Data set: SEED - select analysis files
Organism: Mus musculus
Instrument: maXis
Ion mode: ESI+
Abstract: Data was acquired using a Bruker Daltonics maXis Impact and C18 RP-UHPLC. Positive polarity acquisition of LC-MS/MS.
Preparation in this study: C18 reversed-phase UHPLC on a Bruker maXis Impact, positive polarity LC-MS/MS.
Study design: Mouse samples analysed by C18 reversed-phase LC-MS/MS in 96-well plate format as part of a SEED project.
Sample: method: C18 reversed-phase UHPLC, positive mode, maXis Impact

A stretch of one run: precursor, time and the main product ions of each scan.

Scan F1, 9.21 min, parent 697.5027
117.090, 100
175.137, 64
233.176, 60
311.298, 65

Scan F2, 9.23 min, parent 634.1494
223.065, 7
224.063, 11
225.061, 14
287.004, 13
300.064, 9
301.057, 13
355.071, 11
356.073, 8
357.071, 19
358.070, 20
359.074, 10
374.103, 6
631.441, 7
634.154, 100

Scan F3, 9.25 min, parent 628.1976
223.064, 63
224.065, 15
225.044, 26
281.052, 10
285.011, 43
297.080, 11
299.062, 49
300.063, 13
355.071, 100
356.070, 33
357.067, 15
359.030, 26
371.098, 21
429.086, 9

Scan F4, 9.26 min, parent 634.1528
223.063, 6
225.068, 9
226.044, 7
226.953, 7
287.011, 6
301.060, 13
355.073, 5
356.072, 11
357.067, 28
358.063, 9
359.067, 9
634.151, 100

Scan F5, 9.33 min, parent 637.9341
81.030, 29
87.043, 100
203.133, 35
417.246, 23
617.910, 42
635.115, 25
635.156, 84
636.155, 44

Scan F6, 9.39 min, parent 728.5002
117.089, 7
728.498, 100

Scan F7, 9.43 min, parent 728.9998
117.091, 6
175.135, 10
186.126, 6
505.331, 7
727.482, 8
729.000, 100

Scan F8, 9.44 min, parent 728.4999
117.090, 6
725.140, 4
725.492, 5
728.497, 100

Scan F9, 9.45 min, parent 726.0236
447.297, 100

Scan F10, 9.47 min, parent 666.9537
87.044, 100
117.091, 18
203.131, 20
646.427, 21

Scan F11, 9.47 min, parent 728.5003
618.772, 5
677.456, 5
724.810, 5
725.494, 4
728.500, 100

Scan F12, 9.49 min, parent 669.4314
87.045, 20
203.133, 3
475.288, 3
646.435, 4
669.433, 100

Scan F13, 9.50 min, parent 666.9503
87.044, 100
341.188, 17
417.250, 15
646.430, 45
646.931, 24

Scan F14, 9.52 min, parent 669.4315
87.044, 16
646.421, 9
646.920, 4
647.432, 4
669.432, 100

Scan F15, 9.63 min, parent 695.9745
87.045, 100
693.481, 18

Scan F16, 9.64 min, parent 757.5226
175.134, 7
186.126, 6
389.253, 4
447.300, 5
757.519, 100

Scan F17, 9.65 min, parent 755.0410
117.089, 51
175.135, 100
447.291, 55

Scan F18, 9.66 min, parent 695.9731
87.043, 100
203.126, 34
261.167, 18
675.459, 22

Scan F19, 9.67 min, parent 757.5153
117.090, 8
157.106, 4
757.522, 100

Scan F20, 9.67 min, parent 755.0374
117.093, 83
186.127, 78
447.290, 100

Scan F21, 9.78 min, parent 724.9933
87.044, 100
175.134, 28
200.121, 30
203.128, 37
380.252, 31
496.327, 26
704.477, 26

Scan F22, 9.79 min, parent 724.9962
87.044, 100
88.045, 21
117.089, 21
175.137, 20
261.172, 24
704.477, 38

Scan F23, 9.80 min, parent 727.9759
87.044, 23
200.123, 4
203.131, 5
724.798, 5
725.152, 8
725.494, 13
725.826, 14
726.163, 7
727.975, 100

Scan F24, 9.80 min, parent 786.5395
115.078, 3
117.091, 9
175.132, 9
186.124, 4
786.542, 100

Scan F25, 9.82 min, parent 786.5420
87.045, 3
99.079, 3
117.092, 8
175.134, 8
563.374, 3
621.418, 4
679.461, 3
786.543, 100

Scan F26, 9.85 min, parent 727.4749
81.030, 3
87.044, 16
145.089, 2
203.129, 5
262.176, 2
525.358, 3
704.469, 5
704.970, 3
705.466, 2
724.822, 9
725.154, 7
725.498, 15
725.831, 11
727.475, 100

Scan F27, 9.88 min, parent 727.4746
87.044, 24
145.088, 3
203.127, 4
261.169, 4
655.290, 3
704.455, 4
704.963, 4
724.819, 11
725.145, 13
725.499, 21
725.828, 33
727.476, 100

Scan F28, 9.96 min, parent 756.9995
87.044, 28
88.049, 3
734.007, 3
756.995, 100

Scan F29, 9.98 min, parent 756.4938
87.043, 20
145.087, 3
200.124, 4
203.129, 4
261.169, 2
475.298, 2
533.326, 3
733.496, 4
733.986, 2
754.512, 2
756.494, 100

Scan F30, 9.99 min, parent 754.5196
87.044, 100
200.121, 30
203.125, 31
287.181, 17
341.196, 24

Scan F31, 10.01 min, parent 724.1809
87.044, 62
99.080, 74
409.268, 69
409.768, 52
417.252, 48
438.291, 60
447.294, 100
467.310, 58
467.814, 46
496.338, 48
554.372, 49
563.380, 52
721.481, 67
722.139, 47

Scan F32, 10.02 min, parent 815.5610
117.090, 10
175.133, 5
186.126, 8
389.243, 5
447.289, 5
505.331, 5
563.379, 3
679.468, 4
815.563, 100

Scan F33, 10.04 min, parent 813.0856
117.089, 77
157.123, 30
175.134, 56
186.124, 39
215.146, 29
233.173, 58
389.250, 31
447.293, 100
505.336, 91
621.426, 42
679.448, 52

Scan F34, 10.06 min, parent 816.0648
99.081, 3
117.092, 3
157.104, 4
175.135, 5
186.128, 4
313.204, 3
447.296, 4
505.345, 6
563.379, 4
621.421, 6
622.428, 3
795.545, 2
814.551, 7
816.065, 100

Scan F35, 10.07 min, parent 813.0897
117.090, 100
157.103, 36
175.132, 55
186.123, 43
215.146, 36
233.177, 32
331.213, 29
371.240, 30
389.255, 76
447.299, 31
505.338, 39
563.369, 35
622.418, 35
679.453, 47

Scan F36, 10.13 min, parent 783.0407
87.043, 100
117.087, 13
200.122, 19
203.130, 36
261.170, 15
341.198, 11
475.282, 11
726.190, 10
763.017, 13
783.040, 12

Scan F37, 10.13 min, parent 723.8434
87.043, 51
117.091, 66
186.125, 62
380.256, 47
389.253, 44
409.270, 66
438.289, 100
447.297, 78
467.307, 72
467.814, 66
496.333, 54
621.419, 60
679.460, 67
721.483, 51

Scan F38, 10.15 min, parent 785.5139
87.045, 18
145.088, 4
203.129, 9
229.141, 2
475.285, 2
707.447, 2
762.519, 3
782.848, 3
783.546, 2
785.513, 100

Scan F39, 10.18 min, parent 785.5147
87.045, 19
88.047, 2
200.124, 7
203.126, 7
261.176, 3
762.512, 3
765.496, 3
782.182, 4
783.187, 5
783.533, 4
785.516, 100

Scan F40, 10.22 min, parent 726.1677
87.042, 12
351.228, 8
380.249, 10
389.255, 9
409.272, 25
438.294, 18
467.309, 13
467.810, 8
496.324, 11
525.355, 17
554.874, 8
563.377, 10
679.456, 11
726.168, 100

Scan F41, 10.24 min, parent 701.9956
117.092, 48
157.122, 51
698.457, 83
698.950, 100
699.454, 96

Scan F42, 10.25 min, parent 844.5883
99.081, 3
117.089, 7
157.107, 3
175.135, 3
186.123, 4
233.177, 6
331.217, 3
389.251, 4
447.296, 4
505.339, 5
621.414, 3
679.447, 3
795.542, 3
844.584, 100

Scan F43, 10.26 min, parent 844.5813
99.081, 3
115.076, 3
117.092, 8
157.102, 3
175.131, 4
186.127, 4
215.144, 4
233.173, 4
447.289, 5
505.335, 4
563.375, 4
621.424, 4
737.510, 5
844.583, 100

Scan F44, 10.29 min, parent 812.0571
87.045, 100
145.085, 67
175.133, 36
200.124, 37
203.128, 57
204.137, 25
261.173, 37
319.210, 26
791.537, 37
812.063, 31

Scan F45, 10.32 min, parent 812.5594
87.045, 100
145.086, 23
175.138, 16
200.123, 41
203.131, 53
204.134, 22
229.138, 20
261.171, 21
399.232, 15
591.377, 15
707.461, 16

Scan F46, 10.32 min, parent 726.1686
87.043, 13
186.124, 16
380.247, 15
389.247, 11
409.272, 9
438.291, 16
447.290, 14
467.312, 16
505.332, 12
525.360, 11
525.852, 9
621.407, 10
679.456, 11
726.168, 100

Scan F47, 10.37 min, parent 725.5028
117.090, 12
175.132, 8
186.125, 12
233.180, 7
331.210, 7
409.271, 12
438.292, 9
447.292, 9
467.311, 7
496.334, 11
505.336, 8
525.347, 10
679.464, 9
725.498, 100

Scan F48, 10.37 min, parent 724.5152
117.091, 68
157.103, 61
175.134, 52
186.125, 62
389.248, 60
409.273, 65
438.292, 68
447.297, 83
467.310, 70
496.329, 80
505.341, 100
525.353, 80
563.376, 79
621.417, 79

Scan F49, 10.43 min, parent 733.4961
115.078, 6
226.950, 5
733.493, 100

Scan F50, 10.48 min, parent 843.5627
87.044, 20
117.090, 4
200.122, 4
203.129, 6
261.169, 3
457.284, 4
841.081, 4
843.557, 100

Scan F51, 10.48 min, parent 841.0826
87.045, 100
115.075, 13
145.085, 23
203.126, 31
226.954, 13
261.174, 12

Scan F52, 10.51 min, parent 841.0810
87.044, 100
200.123, 35
203.128, 34
341.193, 13

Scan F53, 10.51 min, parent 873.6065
117.091, 6
157.102, 4
233.179, 5
389.250, 5
447.291, 5
505.333, 11
563.376, 7
564.384, 6
621.431, 5
679.459, 4
737.506, 6
844.060, 4
873.603, 100

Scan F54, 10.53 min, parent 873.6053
99.080, 4
117.090, 6
157.104, 4
157.123, 4
175.135, 5
186.123, 5
313.202, 3
447.295, 5
505.340, 5
563.375, 8
621.420, 8
737.498, 4
844.075, 4
873.605, 100

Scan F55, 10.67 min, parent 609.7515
117.086, 5
158.968, 10
362.825, 7
438.283, 6
447.298, 6
505.337, 5
609.748, 100

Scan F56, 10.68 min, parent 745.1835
87.044, 5
117.091, 9
175.130, 6
331.214, 6
409.771, 7
438.289, 7
467.307, 9
496.332, 7
496.834, 7
505.334, 5
621.415, 6
679.463, 8
737.503, 6
745.183, 100

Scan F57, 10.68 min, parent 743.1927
87.045, 82
117.092, 56
157.125, 54
233.174, 60
380.242, 65
409.267, 43
438.288, 100
439.293, 48
467.310, 64
496.331, 59
525.855, 51
621.410, 48
622.428, 64
737.496, 74

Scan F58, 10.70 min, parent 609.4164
117.093, 7
233.176, 5
313.210, 4
380.248, 4
389.254, 4
402.819, 4
438.292, 6
447.299, 4
609.412, 100

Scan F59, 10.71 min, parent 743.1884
87.044, 55
117.091, 100
158.963, 56
226.949, 68
313.201, 62
409.267, 58
438.290, 86
447.295, 56
467.304, 80
467.812, 76
496.329, 78
525.351, 59
554.377, 100
583.396, 73

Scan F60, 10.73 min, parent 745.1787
87.044, 5
117.090, 7
226.954, 5
409.268, 13
409.783, 6
438.297, 7
447.295, 7
496.329, 11
505.335, 9
525.353, 5
621.426, 6
679.462, 5
737.499, 6
745.181, 100

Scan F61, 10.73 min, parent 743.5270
87.043, 85
117.088, 52
157.124, 44
215.147, 34
226.952, 59
389.253, 41
438.288, 100
447.286, 38
467.302, 47
496.333, 50
525.349, 46
621.414, 35
737.507, 60
741.501, 45

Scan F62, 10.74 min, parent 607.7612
87.044, 41
107.968, 40
117.092, 43
216.923, 70
351.227, 44
389.252, 100
409.267, 51
447.294, 84
467.316, 49
505.340, 40
506.343, 49
525.352, 57
563.377, 94
604.408, 52

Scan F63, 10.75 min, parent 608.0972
331.210, 82
389.251, 85
438.292, 47
447.285, 47
467.316, 44
505.338, 100
563.366, 67
605.421, 65
606.411, 71

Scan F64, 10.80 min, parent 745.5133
87.045, 7
99.083, 7
117.090, 7
313.200, 8
380.748, 9
409.267, 9
438.288, 11
447.294, 7
467.307, 11
467.813, 7
525.353, 7
563.373, 8
737.500, 7
745.516, 100

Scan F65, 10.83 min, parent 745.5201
87.046, 8
99.081, 9
380.244, 9
409.269, 13
438.291, 9
438.791, 10
447.298, 10
467.312, 11
467.811, 8
496.329, 10
505.344, 10
525.353, 12
554.372, 10
745.516, 100

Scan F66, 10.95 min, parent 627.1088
158.965, 85
175.134, 35
186.125, 35
216.922, 70
226.952, 100
380.252, 40
389.253, 64
438.285, 30
447.291, 56
467.309, 38
505.333, 60
525.355, 32
563.384, 55
621.428, 57

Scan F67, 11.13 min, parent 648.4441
90.977, 9
158.964, 8
175.031, 4
216.921, 5
226.952, 15
243.941, 5
348.900, 4
487.332, 5
505.343, 4
621.416, 5
629.098, 5
646.432, 6
646.936, 6
648.447, 100

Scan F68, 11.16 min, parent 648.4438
87.046, 2
158.965, 6
226.950, 4
235.163, 2
380.252, 2
389.250, 3
390.258, 2
447.291, 3
505.336, 2
563.376, 5
646.426, 5
646.937, 3
648.443, 100

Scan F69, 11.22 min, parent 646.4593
117.090, 58
158.966, 49
175.135, 43
226.953, 57
313.198, 56
389.252, 100
409.262, 65
438.290, 72
438.795, 55
447.292, 62
467.307, 80
505.331, 77
563.379, 95
621.424, 72

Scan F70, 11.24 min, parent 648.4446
158.964, 2
342.222, 2
380.246, 4
389.248, 4
409.267, 3
438.291, 3
447.292, 5
496.329, 3
505.338, 2
563.379, 3
621.413, 5
646.433, 2
646.927, 3
648.444, 100

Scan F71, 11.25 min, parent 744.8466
87.046, 11
117.091, 9
158.965, 10
200.954, 8
216.923, 10
226.955, 11
409.266, 11
438.290, 10
467.814, 8
525.362, 8
583.390, 6
612.413, 7
737.504, 9
744.849, 100

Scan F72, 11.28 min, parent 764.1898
87.044, 15
158.965, 7
200.122, 8
216.927, 12
218.917, 9
226.952, 36
409.268, 7
707.465, 7
745.484, 7
748.519, 8
762.521, 9
764.186, 100

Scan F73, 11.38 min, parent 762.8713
117.092, 19
158.967, 25
175.133, 29
186.124, 25
216.922, 31
226.952, 100
298.976, 31
352.899, 20
409.268, 28
447.295, 35
467.312, 29
496.828, 29
525.849, 25
737.512, 19

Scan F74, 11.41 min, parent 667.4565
90.976, 9
158.964, 46
175.139, 7
226.952, 71
438.290, 7
447.290, 8
563.378, 9
648.111, 17
648.443, 22
648.781, 7
667.452, 100

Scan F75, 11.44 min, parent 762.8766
158.965, 33
216.923, 45
226.952, 100
351.227, 23
409.272, 24
438.291, 32
447.292, 32
467.313, 60
467.811, 25
496.328, 30
496.839, 24
554.370, 28
583.396, 30
737.498, 28

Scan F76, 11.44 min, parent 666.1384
87.043, 33
90.977, 13
117.092, 11
158.961, 29
216.926, 10
226.953, 100
233.175, 14
389.250, 10
409.267, 10
409.765, 10
438.290, 12
447.298, 21
467.309, 10
663.428, 19

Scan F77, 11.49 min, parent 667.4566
90.977, 2
158.965, 7
226.951, 14
389.253, 4
409.269, 3
429.276, 2
438.291, 5
447.293, 5
467.315, 2
467.812, 2
505.334, 3
563.376, 3
621.417, 5
667.455, 100

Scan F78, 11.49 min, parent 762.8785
158.965, 19
216.924, 30
226.953, 100
352.903, 22
389.245, 20
409.269, 27
438.290, 23
438.786, 22
447.292, 19
467.313, 18
467.812, 20
525.347, 20
621.423, 20
679.465, 25

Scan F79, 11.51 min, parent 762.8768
87.047, 26
115.074, 26
158.966, 35
216.924, 33
226.951, 100
409.268, 38
438.290, 31
447.297, 21
467.308, 35
496.327, 23
525.853, 21
554.380, 31
563.383, 23
679.464, 28

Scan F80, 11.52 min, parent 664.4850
117.092, 46
158.963, 37
226.954, 100
371.243, 36
380.242, 27
389.252, 35
409.265, 45
438.285, 27
447.295, 48
467.300, 26
496.331, 23
505.335, 35
563.377, 25
621.416, 46

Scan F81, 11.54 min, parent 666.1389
87.045, 20
117.092, 19
158.965, 35
175.133, 26
226.952, 100
389.251, 31
409.267, 33
438.286, 50
447.294, 44
467.312, 25
496.331, 26
505.336, 44
563.377, 30
621.420, 40

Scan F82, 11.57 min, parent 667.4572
90.977, 3
117.093, 3
158.964, 5
186.126, 2
226.952, 7
380.248, 4
389.253, 5
409.270, 2
438.295, 4
447.295, 4
467.312, 4
505.339, 4
621.419, 5
667.457, 100

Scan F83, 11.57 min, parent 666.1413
157.105, 31
158.966, 48
175.134, 33
226.952, 100
371.240, 28
380.249, 47
389.251, 32
409.270, 70
438.292, 45
447.293, 55
467.310, 52
496.338, 39
505.336, 41
621.418, 45

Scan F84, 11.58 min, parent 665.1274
158.964, 39
186.124, 29
226.953, 100
313.199, 35
371.238, 30
380.249, 34
389.252, 37
409.265, 46
438.287, 25
438.787, 28
447.288, 41
505.337, 45
563.377, 51
621.419, 26

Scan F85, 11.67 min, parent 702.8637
90.977, 7
158.965, 25
226.952, 100
227.955, 4
294.941, 7
298.972, 7
362.924, 12
430.914, 5
699.453, 5
700.456, 4
701.128, 5

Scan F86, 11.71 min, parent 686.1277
87.044, 10
117.092, 8
158.968, 8
226.955, 11
351.230, 5
389.251, 6
429.283, 6
667.451, 13
667.794, 10
671.115, 5
683.436, 6
683.950, 6
686.126, 100

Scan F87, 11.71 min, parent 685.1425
87.044, 91
90.978, 35
158.966, 33
163.000, 39
216.924, 45
226.952, 100
409.273, 41
447.293, 43
621.414, 33
679.460, 38
683.439, 53

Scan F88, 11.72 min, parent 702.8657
90.977, 9
129.990, 5
158.965, 22
162.999, 4
226.953, 100
294.943, 7
298.973, 3
362.928, 12
430.913, 4
699.460, 8
699.960, 3
700.810, 4
701.152, 3

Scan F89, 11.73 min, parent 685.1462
87.044, 56
158.963, 46
163.001, 26
186.122, 36
203.125, 27
216.925, 30
226.954, 100
233.179, 34
438.285, 26
467.320, 31
651.444, 28
667.464, 31
667.782, 30

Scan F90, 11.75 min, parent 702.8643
90.976, 9
158.964, 20
226.953, 100
230.975, 3
294.940, 11
362.932, 12
430.915, 6
699.447, 8
700.461, 4

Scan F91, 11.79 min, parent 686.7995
157.121, 3
175.131, 4
226.954, 7
409.269, 3
409.772, 3
438.292, 3
438.783, 4
447.294, 4
467.310, 5
505.331, 4
525.854, 3
563.379, 4
667.783, 3
686.801, 100
